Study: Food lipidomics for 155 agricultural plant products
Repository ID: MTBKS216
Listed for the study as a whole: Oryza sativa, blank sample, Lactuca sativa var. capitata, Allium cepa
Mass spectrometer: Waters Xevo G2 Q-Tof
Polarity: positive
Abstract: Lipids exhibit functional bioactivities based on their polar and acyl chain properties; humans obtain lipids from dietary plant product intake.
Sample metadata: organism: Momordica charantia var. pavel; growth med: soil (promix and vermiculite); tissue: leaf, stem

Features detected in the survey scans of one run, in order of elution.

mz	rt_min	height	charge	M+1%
917.822	9.06	4.8e2	-	-
688.493	9.07	1.0e3	-	-
537.439	9.07	8.1e2	-	-
183.149	9.07	7.3e2	-	-
810.816	9.07	6.2e2	-	-
547.510	9.07	5.7e2	-	-
562.532	9.07	4.8e2	-	-
780.546	9.07	3.5e2	-	-
824.777	9.07	3.5e2	-	-
872.570	9.08	1.2e3	-	-
673.489	9.08	4.8e2	-	-
953.802	9.08	4.1e2	-	-
719.625	9.08	3.7e2	-	-
690.515	9.08	8.6e2	-	-
894.526	9.08	6.5e2	-	-
791.761	9.08	5.0e2	-	-
671.467	9.08	4.3e2	-	-
757.562	9.08	3.8e2	-	-
865.806	9.09	6.2e2	-	-
688.488	9.09	1.1e3	-	-
114.091	9.09	8.0e2	-	-
689.489	9.09	8.0e2	-	-
998.970	9.09	4.5e2	1	92
944.886	9.09	4.0e2	-	-
931.876	9.09	4.0e2	-	-
693.450	9.10	4.4e2	-	-
850.781	9.10	4.1e2	-	-
118.087	9.10	3.7e2	-	-
691.506	9.10	3.6e2	-	-
712.491	9.10	6.2e2	-	-
838.797	9.10	5.6e2	-	-
880.822	9.10	4.0e2	-	-
881.612	9.10	3.7e2	-	-
167.034	9.10	3.7e2	-	-
139.120	9.10	3.6e2	-	-
142.123	9.10	3.6e2	-	-
111.092	9.10	9.9e2	-	-
1023.904	9.10	6.3e2	-	-
715.509	9.10	3.9e2	-	-
864.788	9.11	8.0e2	-	-
998.951	9.11	7.3e2	-	-
994.869	9.11	4.9e2	-	-
791.728	9.11	4.2e2	-	-
766.661	9.11	3.9e2	-	-
1126.924	9.11	3.7e2	-	-
943.827	9.11	1.3e3	-	-
129.101	9.11	7.4e2	-	-
706.643	9.12	1.4e3	-	-
125.108	9.12	6.9e2	-	-
905.833	9.12	6.3e2	1	57
190.951	9.12	4.5e2	-	-
690.492	9.12	8.2e2	-	-
1022.888	9.12	6.5e2	-	-
907.785	9.12	5.1e2	-	-
710.465	9.12	4.7e2	-	-
999.985	9.12	4.2e2	-	-
880.810	9.12	3.6e2	-	-
1018.910	9.12	3.6e2	-	-
893.537	9.13	7.6e2	-	-
537.422	9.13	6.5e2	-	-
748.688	9.13	5.7e2	-	-
1018.894	9.13	5.1e2	-	-
716.526	9.13	4.2e2	-	-
151.118	9.13	3.7e2	-	-
972.856	9.13	3.3e2	-	-
1023.853	9.13	5.1e2	-	-
719.654	9.13	3.7e2	-	-
945.868	9.14	1.0e3	1	59
943.868	9.14	8.5e2	-	-
894.540	9.14	7.7e2	-	-
188.952	9.14	6.6e2	-	-
688.513	9.14	3.7e2	-	-
894.551	9.14	7.0e2	-	-
739.717	9.14	6.8e2	-	-
427.380	9.14	6.8e2	-	-
973.859	9.14	5.9e2	-	-
713.486	9.14	3.8e2	-	-
822.757	9.14	3.4e2	-	-
880.820	9.14	4.6e2	-	-
301.221	9.14	3.7e2	-	-
972.891	9.15	5.5e2	-	-
199.172	9.15	4.3e2	-	-
1020.917	9.15	4.1e2	-	-
155.109	9.15	3.7e2	-	-
907.766	9.15	3.4e2	-	-
714.492	9.15	8.3e2	-	-
149.025	9.15	7.2e2	-	-
410.381	9.15	6.3e2	-	-
1354.397	9.15	5.5e2	-	-
943.843	9.16	1.4e3	-	-
129.105	9.16	4.3e2	-	-
916.820	9.16	3.5e2	-	-
895.546	9.16	3.5e2	-	-
892.530	9.16	3.4e2	-	-
710.677	9.16	3.4e2	-	-
969.869	9.16	5.2e2	-	-
207.160	9.16	5.1e2	-	-
852.808	9.16	4.5e2	1	74
891.808	9.17	5.5e2	-	-
824.774	9.17	4.1e2	-	-
872.596	9.17	8.8e2	-	-
695.468	9.17	5.4e2	-	-
1352.382	9.18	1.4e3	-	-
537.448	9.18	6.4e2	-	-
129.101	9.18	5.2e2	-	-
907.522	9.18	7.2e2	-	-
956.864	9.18	5.4e2	-	-
410.386	9.18	5.1e2	-	-
158.154	9.18	3.9e2	-	-
156.137	9.18	3.7e2	-	-
128.108	9.19	9.4e2	-	-
971.879	9.19	5.3e2	1	40
778.543	9.19	3.6e2	-	-
427.377	9.19	6.1e2	-	-
714.508	9.19	5.4e2	-	-
894.528	9.19	4.7e2	-	-
831.709	9.19	4.4e2	-	-
450.348	9.19	3.5e2	-	-
149.931	9.19	1.3e3	-	-
688.493	9.19	8.3e2	1	47
171.149	9.19	8.0e2	-	-
945.853	9.19	6.1e2	-	-
691.501	9.19	4.6e2	-	-
573.481	9.19	3.9e2	-	-
1352.366	9.20	1.6e3	1	71
747.616	9.20	5.6e2	-	-
734.690	9.20	3.6e2	-	-
850.788	9.20	3.4e2	-	-
190.958	9.20	9.9e2	-	-
930.845	9.20	9.6e2	-	-
155.117	9.21	6.9e2	-	-
894.820	9.21	3.4e2	-	-
1020.894	9.21	1.7e3	-	-
871.555	9.21	1.5e3	-	-
738.714	9.21	9.0e2	1	54
872.578	9.21	8.4e2	-	-
970.873	9.21	7.2e2	-	-
828.766	9.21	4.6e2	1	72
1356.343	9.21	4.4e2	-	-
693.455	9.21	4.4e2	-	-
1004.834	9.21	3.4e2	-	-
849.755	9.22	1.1e3	1	56
183.150	9.22	7.2e2	-	-
1351.355	9.22	5.1e2	-	-
890.799	9.22	5.8e2	-	-
171.144	9.22	5.7e2	-	-
301.216	9.22	4.8e2	-	-
895.527	9.22	4.7e2	-	-
409.370	9.23	7.0e2	-	-
876.770	9.23	3.4e2	-	-
1019.874	9.24	1.1e3	-	-
149.025	9.24	8.5e2	-	-
1049.913	9.24	4.2e2	-	-
1292.410	9.25	9.5e2	-	-
1062.894	9.25	8.1e2	-	-
757.534	9.25	5.0e2	-	-
852.802	9.26	1.2e3	-	-
1109.938	9.26	9.0e2	-	-
710.476	9.26	5.4e2	-	-
199.174	9.26	3.8e2	-	-
147.931	9.27	8.5e2	-	-
537.458	9.27	5.1e2	-	-
740.721	9.27	3.3e2	-	-
536.435	9.28	1.3e3	-	-
1063.886	9.28	8.9e2	-	-
1122.945	9.28	7.0e2	1	71
183.146	9.28	5.7e2	-	-
151.123	9.28	4.6e2	-	-
876.795	9.28	4.1e2	-	-
1083.720	9.29	1.5e3	1	66
848.758	9.29	1.0e3	1	86
1082.723	9.29	9.5e2	-	-
1007.854	9.29	8.6e2	-	-
998.813	9.29	7.5e2	-	-
1072.888	9.29	5.3e2	-	-
756.545	9.30	8.5e2	-	-
996.879	9.30	6.3e2	-	-
880.816	9.30	5.6e2	-	-
171.151	9.30	4.0e2	-	-
976.816	9.30	3.7e2	-	-
718.549	9.30	3.4e2	-	-
129.100	9.31	4.0e2	-	-
1081.717	9.32	1.5e3	1	67
690.504	9.32	9.5e2	-	-
919.848	9.32	6.6e2	-	-
695.450	9.32	5.1e2	-	-
778.542	9.32	3.7e2	-	-
139.119	9.32	3.3e2	-	-
890.786	9.32	1.1e3	-	-
829.708	9.32	1.0e3	-	-
956.849	9.32	5.4e2	-	-
1071.887	9.32	4.7e2	-	-
1048.887	9.32	3.8e2	-	-
829.698	9.33	1.5e3	-	-
920.847	9.33	9.1e2	1	26
889.777	9.33	9.0e2	-	-
891.815	9.33	4.3e2	1	80
432.353	9.34	1.6e3	-	-
688.490	9.34	1.4e3	-	-
756.559	9.34	6.9e2	-	-
891.770	9.34	3.5e2	-	-
778.530	9.34	3.5e2	-	-
1122.926	9.34	3.3e2	-	-
149.023	9.36	7.8e2	-	-
1081.700	9.36	5.6e2	-	-
338.345	9.37	5.6e2	-	-
888.765	9.37	5.0e2	-	-
716.528	9.37	4.3e2	-	-
905.791	9.38	9.3e2	-	-
125.106	9.38	5.7e2	-	-
894.555	9.39	5.2e2	-	-
932.874	9.39	4.8e2	-	-
139.128	9.39	4.6e2	-	-
917.831	9.39	4.2e2	-	-
690.513	9.40	9.4e2	-	-
689.488	9.40	5.3e2	-	-
139.124	9.40	4.6e2	-	-
872.590	9.40	4.5e2	-	-
889.767	9.40	4.2e2	-	-
871.572	9.41	1.5e3	-	-
880.812	9.41	1.5e3	-	-
893.530	9.41	1.4e3	-	-
830.721	9.41	1.3e3	-	-
945.857	9.41	9.6e2	-	-
757.554	9.41	5.1e2	-	-
740.711	9.41	4.5e2	-	-
392.288	9.41	4.2e2	-	-
716.535	9.41	3.6e2	-	-
878.808	9.41	7.5e2	-	-
720.657	9.41	5.7e2	-	-
183.151	9.42	9.0e2	-	-
824.742	9.42	4.4e2	-	-
395.361	9.42	7.4e2	-	-
859.789	9.42	7.2e2	-	-
714.500	9.42	7.1e2	-	-
427.380	9.42	6.2e2	-	-
728.685	9.42	6.1e2	-	-
149.929	9.42	6.0e2	-	-
279.159	9.42	3.8e2	-	-
947.874	9.42	6.1e2	-	-
756.545	9.42	5.8e2	-	-
142.124	9.42	5.7e2	-	-
909.641	9.42	5.3e2	-	-
847.817	9.42	4.8e2	-	-
882.819	9.42	4.3e2	-	-
916.843	9.42	3.3e2	-	-
720.677	9.43	5.4e2	-	-
902.775	9.43	4.8e2	-	-
859.816	9.43	4.6e2	-	-
691.505	9.43	4.4e2	-	-
823.730	9.43	4.4e2	-	-
693.445	9.43	4.2e2	-	-
562.540	9.43	4.0e2	-	-
892.806	9.43	3.7e2	-	-
712.480	9.43	1.0e3	-	-
861.830	9.43	7.1e2	1	51
207.162	9.43	5.5e2	-	-
125.111	9.43	4.4e2	-	-
395.368	9.44	1.1e3	-	-
906.830	9.44	9.6e2	-	-
190.959	9.44	8.1e2	-	-
894.541	9.44	7.3e2	-	-
688.461	9.44	4.4e2	-	-
151.125	9.44	4.3e2	-	-
871.598	9.44	6.6e2	-	-
537.437	9.44	5.5e2	-	-
907.643	9.44	5.3e2	-	-
710.471	9.44	4.9e2	-	-
171.144	9.44	4.9e2	-	-
301.218	9.45	5.8e2	-	-
689.498	9.45	5.6e2	-	-
715.497	9.45	4.1e2	-	-
155.120	9.45	4.9e2	-	-
112.110	9.45	4.7e2	-	-
118.090	9.45	4.6e2	-	-
690.526	9.45	3.7e2	-	-
861.810	9.46	8.4e2	-	-
881.813	9.46	7.7e2	-	-
156.141	9.46	4.8e2	-	-
846.791	9.46	4.5e2	-	-
691.532	9.46	3.8e2	-	-
409.383	9.46	1.3e3	-	-
711.480	9.46	6.1e2	-	-
860.839	9.46	4.8e2	1	30
740.730	9.46	4.0e2	-	-
689.488	9.46	4.0e2	-	-
139.123	9.46	4.8e2	-	-
419.313	9.46	3.9e2	-	-
822.753	9.47	7.3e2	-	-
151.122	9.47	6.6e2	-	-
183.148	9.47	5.9e2	-	-
867.850	9.47	4.2e2	-	-
693.431	9.47	4.2e2	-	-
945.871	9.47	3.4e2	-	-
821.790	9.47	3.4e2	-	-
758.557	9.47	5.4e2	-	-
715.518	9.48	4.9e2	-	-
881.857	9.48	4.5e2	-	-
410.392	9.48	4.1e2	-	-
111.094	9.48	1.4e3	-	-
171.152	9.48	5.3e2	-	-
994.840	9.48	4.2e2	-	-
906.830	9.49	8.1e2	-	-
112.114	9.49	4.6e2	-	-
840.814	9.49	4.0e2	-	-
137.107	9.49	3.6e2	-	-
129.104	9.49	6.6e2	-	-
866.809	9.49	4.4e2	-	-
167.037	9.49	4.1e2	-	-
396.376	9.49	3.9e2	-	-
1006.913	9.49	3.4e2	-	-
546.504	9.50	7.3e2	-	-
190.966	9.50	5.8e2	-	-
1023.891	9.50	3.3e2	-	-
818.763	9.50	1.2e3	-	-
930.840	9.50	1.0e3	-	-
536.430	9.50	9.0e2	-	-
1021.892	9.50	6.0e2	-	-
716.516	9.50	5.2e2	-	-
931.856	9.50	5.1e2	-	-
427.374	9.50	5.1e2	-	-
718.537	9.50	3.5e2	-	-
1007.886	9.50	5.5e2	-	-
369.356	9.50	4.9e2	-	-
301.213	9.50	3.9e2	-	-
757.555	9.50	3.8e2	-	-
1048.925	9.50	3.6e2	-	-
980.858	9.51	1.7e3	1	76
872.561	9.51	8.4e2	-	-
893.538	9.51	7.3e2	-	-
392.286	9.51	5.8e2	-	-
155.110	9.51	3.6e2	-	-
695.466	9.51	6.0e2	-	-
994.858	9.51	5.3e2	-	-
710.480	9.51	5.1e2	-	-
410.390	9.51	4.9e2	-	-
199.172	9.51	4.2e2	-	-
668.632	9.51	3.7e2	-	-
688.485	9.52	1.5e3	-	-
151.124	9.52	6.7e2	-	-
712.488	9.52	6.6e2	-	-
673.474	9.52	4.3e2	-	-
155.116	9.52	3.9e2	-	-
879.839	9.52	3.4e2	-	-
188.957	9.52	1.0e3	-	-
1006.875	9.52	6.5e2	-	-
1023.905	9.52	5.7e2	-	-
427.380	9.53	5.2e2	-	-
129.111	9.53	3.4e2	-	-
536.436	9.53	1.4e3	-	-
114.093	9.53	9.8e2	-	-
1426.331	9.53	8.1e2	-	-
190.961	9.53	8.1e2	-	-
993.843	9.53	5.3e2	-	-
338.334	9.53	3.7e2	-	-
838.812	9.54	1.3e3	-	-
183.149	9.54	6.8e2	-	-
909.857	9.54	4.7e2	-	-
710.675	9.54	4.2e2	-	-
710.478	9.54	4.2e2	-	-
450.355	9.54	3.6e2	-	-
149.933	9.54	1.1e3	-	-
537.444	9.54	5.4e2	-	-
1424.425	9.54	4.7e2	-	-
904.817	9.54	3.5e2	-	-
908.646	9.55	8.7e2	-	-
690.496	9.55	7.4e2	-	-
547.525	9.55	6.1e2	-	-
156.141	9.55	4.1e2	-	-
285.260	9.55	3.6e2	-	-
111.092	9.55	1.1e3	-	-
251.188	9.55	7.8e2	-	-
892.541	9.56	5.4e2	-	-
327.304	9.56	3.3e2	-	-
819.752	9.56	5.7e2	1	78
151.129	9.56	3.5e2	-	-
171.150	9.57	7.6e2	-	-
756.556	9.57	7.5e2	-	-
847.801	9.57	5.3e2	-	-
892.527	9.57	4.5e2	-	-
693.431	9.57	3.8e2	-	-
1426.393	9.57	1.3e3	1	66
818.767	9.57	1.3e3	1	54
934.884	9.57	6.6e2	-	-
846.829	9.57	5.5e2	-	-
427.375	9.57	4.6e2	-	-
888.810	9.57	4.1e2	-	-
1008.891	9.57	3.9e2	-	-
859.797	9.58	1.5e3	-	-
893.542	9.58	6.5e2	-	-
846.793	9.58	5.5e2	-	-
689.504	9.58	4.1e2	-	-
562.533	9.58	3.8e2	-	-
713.486	9.58	3.8e2	-	-
190.955	9.58	1.0e3	-	-
756.543	9.58	7.2e2	-	-
823.729	9.58	6.2e2	-	-
1425.395	9.59	1.1e3	-	-
909.633	9.59	8.4e2	-	-
818.776	9.60	1.0e3	-	-
